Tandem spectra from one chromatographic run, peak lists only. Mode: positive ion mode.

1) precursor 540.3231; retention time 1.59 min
-----
184.075 [3]
339.293 [3]
356.300 [2]
387.289 [100]
437.206 [2]
475.225 [2]
478.331 [5]
480.335 [8]
498.349 [58]
510.301 [3]
528.310 [50]
528.367 [5]
-----

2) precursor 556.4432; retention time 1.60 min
-----
89.061 [4]
133.087 [5]
177.112 [5]
184.074 [29]
221.139 [2]
371.228 [40]
497.343 [4]
498.346 [22]
528.346 [11]
539.418 [5]
546.356 [70]
556.442 [100]
-----

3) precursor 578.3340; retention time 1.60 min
-----
184.074 [54]
552.344 [15]
570.356 [100]
578.330 [10]
-----

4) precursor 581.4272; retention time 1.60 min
-----
86.099 [19]
184.074 [30]
185.076 [5]
510.357 [4]
522.348 [3]
522.361 [3]
523.360 [39]
552.342 [17]
570.358 [100]
578.332 [17]
578.369 [10]
581.429 [83]
-----

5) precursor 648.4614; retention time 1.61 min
-----
177.112 [6]
371.232 [3]
415.257 [25]
437.204 [3]
459.247 [4]
518.323 [6]
523.360 [6]
570.354 [9]
581.433 [12]
598.582 [2]
600.320 [2]
600.344 [3]
600.465 [100]
631.447 [4]
-----

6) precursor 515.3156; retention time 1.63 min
-----
86.098 [3]
104.108 [23]
162.946 [6]
180.958 [2]
184.073 [4]
236.983 [2]
240.099 [5]
313.275 [16]
316.950 [3]
329.208 [2]
334.963 [2]
419.187 [7]
419.256 [5]
431.188 [7]
449.196 [9]
475.214 [5]
478.260 [8]
478.329 [54]
485.777 [6]
496.349 [2]
513.691 [2]
515.312 [100]
-----

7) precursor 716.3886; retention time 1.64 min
-----
184.073 [33]
478.329 [5]
496.340 [49]
504.342 [3]
515.312 [3]
522.355 [100]
690.366 [4]
716.384 [24]
-----

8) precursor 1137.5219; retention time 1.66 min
-----
616.178 [11]
1111.515 [43]
1137.528 [100]
-----

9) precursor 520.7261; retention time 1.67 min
-----
104.108 [5]
177.111 [3]
184.073 [25]
283.181 [2]
327.202 [47]
426.360 [2]
454.298 [4]
460.252 [3]
461.254 [11]
481.334 [3]
495.389 [14]
499.352 [29]
502.331 [5]
512.362 [3]
512.416 [100]
-----

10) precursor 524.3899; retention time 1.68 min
-----
86.098 [3]
104.108 [9]
105.111 [3]
184.074 [100]
185.077 [45]
186.078 [31]
327.203 [4]
461.255 [5]
495.393 [2]
499.353 [6]
502.327 [2]
506.351 [31]
512.416 [17]
520.338 [32]
522.710 [4]
-----

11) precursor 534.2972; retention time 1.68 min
-----
104.108 [4]
184.073 [29]
185.076 [13]
186.078 [8]
475.223 [19]
506.354 [11]
524.362 [100]
534.296 [94]
-----

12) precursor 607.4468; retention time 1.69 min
-----
86.097 [3]
184.074 [50]
496.342 [20]
554.355 [4]
554.385 [2]
572.370 [100]
607.447 [10]
-----

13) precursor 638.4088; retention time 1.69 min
-----
184.073 [30]
496.339 [21]
536.371 [2]
554.357 [6]
572.371 [100]
607.402 [7]
607.444 [18]
638.406 [17]
-----

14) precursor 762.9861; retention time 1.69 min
-----
104.111 [3]
184.073 [21]
240.096 [2]
475.218 [2]
478.335 [3]
496.343 [28]
534.295 [3]
554.350 [3]
554.385 [3]
569.332 [3]
570.563 [3]
572.369 [100]
607.347 [5]
607.391 [3]
607.449 [20]
616.179 [2]
638.295 [4]
638.402 [31]
656.170 [3]
656.189 [2]
-----

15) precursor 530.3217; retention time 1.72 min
-----
125.000 [3]
166.063 [5]
184.074 [100]
258.110 [2]
339.291 [12]
389.306 [5]
445.277 [3]
504.349 [17]
522.356 [13]
530.324 [3]
-----

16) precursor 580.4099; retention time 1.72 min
-----
184.074 [13]
504.347 [7]
522.357 [100]
580.411 [10]
-----

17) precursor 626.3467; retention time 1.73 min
-----
104.109 [4]
184.073 [18]
485.271 [2]
504.346 [9]
522.357 [100]
544.340 [6]
580.411 [5]
626.341 [6]
-----

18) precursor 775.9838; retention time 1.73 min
-----
184.075 [3]
463.220 [4]
485.266 [6]
504.354 [8]
522.355 [100]
544.338 [13]
566.321 [3]
580.416 [5]
625.450 [2]
626.339 [10]
626.461 [41]
-----

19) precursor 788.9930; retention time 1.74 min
-----
104.108 [6]
184.075 [4]
463.219 [3]
478.264 [2]
478.328 [6]
485.265 [9]
504.349 [14]
522.356 [100]
544.341 [17]
580.405 [8]
616.184 [4]
626.331 [12]
626.457 [44]
716.297 [3]
775.550 [4]
775.983 [4]
776.319 [10]
788.998 [4]
-----

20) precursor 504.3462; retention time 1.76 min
-----
86.098 [1]
163.015 [3]
177.112 [1]
181.026 [1]
184.074 [1]
195.123 [1]
239.150 [23]
309.280 [1]
363.292 [1]
407.259 [1]
407.337 [13]
424.365 [18]
445.274 [5]
502.759 [1]
504.346 [100]
-----

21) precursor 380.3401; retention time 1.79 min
-----
89.061 [15]
133.087 [8]
151.098 [4]
177.113 [6]
195.122 [100]
322.274 [5]
363.311 [40]
380.337 [16]
-----

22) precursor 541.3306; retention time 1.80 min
-----
104.108 [11]
184.074 [51]
321.212 [2]
339.292 [4]
457.204 [4]
475.212 [3]
492.346 [8]
504.274 [4]
504.344 [15]
510.357 [100]
523.359 [3]
-----

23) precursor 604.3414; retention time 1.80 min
-----
104.108 [3]
184.073 [49]
504.341 [3]
530.361 [4]
541.331 [5]
544.323 [3]
546.359 [6]
548.303 [3]
548.368 [100]
604.345 [31]
-----

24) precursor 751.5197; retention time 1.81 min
-----
522.356 [16]
547.338 [16]
716.377 [2]
746.565 [100]
751.516 [30]
-----

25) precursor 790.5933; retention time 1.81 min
-----
133.085 [1]
177.112 [3]
221.139 [1]
265.165 [1]
522.354 [4]
541.324 [1]
547.335 [5]
591.359 [9]
746.562 [35]
751.520 [24]
773.569 [1]
790.590 [100]
-----

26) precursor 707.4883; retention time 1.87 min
-----
324.908 [2]
342.920 [3]
427.012 [22]
445.024 [31]
503.308 [12]
513.224 [5]
702.537 [73]
707.493 [100]
-----

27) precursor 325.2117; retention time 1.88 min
-----
239.094 [2]
319.194 [93]
319.283 [2]
325.212 [100]
-----

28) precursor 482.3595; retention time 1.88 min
-----
104.108 [9]
184.074 [6]
283.176 [1]
308.296 [2]
339.291 [20]
341.297 [2]
419.260 [1]
462.299 [5]
480.324 [42]
480.836 [1]
482.361 [100]
-----

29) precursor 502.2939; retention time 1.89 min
-----
184.074 [6]
339.292 [8]
441.237 [2]
443.255 [5]
459.250 [11]
462.297 [2]
480.310 [11]
480.345 [8]
482.362 [100]
502.292 [33]
-----

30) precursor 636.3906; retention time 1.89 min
-----
184.073 [26]
339.287 [11]
441.234 [5]
443.258 [10]
459.249 [24]
462.298 [3]
480.310 [8]
480.345 [8]
482.360 [100]
502.292 [55]
618.000 [3]
636.391 [70]
-----

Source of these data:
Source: Mus musculus
Run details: material: plasma; time: 10.3 months of age; method: QTOF positive mode; treatment: western diet (maternal)
Title: Metabolomics Workbench ST000779 - GNPS - Lipidomics pilot project for mice exposure to bisphenol A and high fat diets
Repository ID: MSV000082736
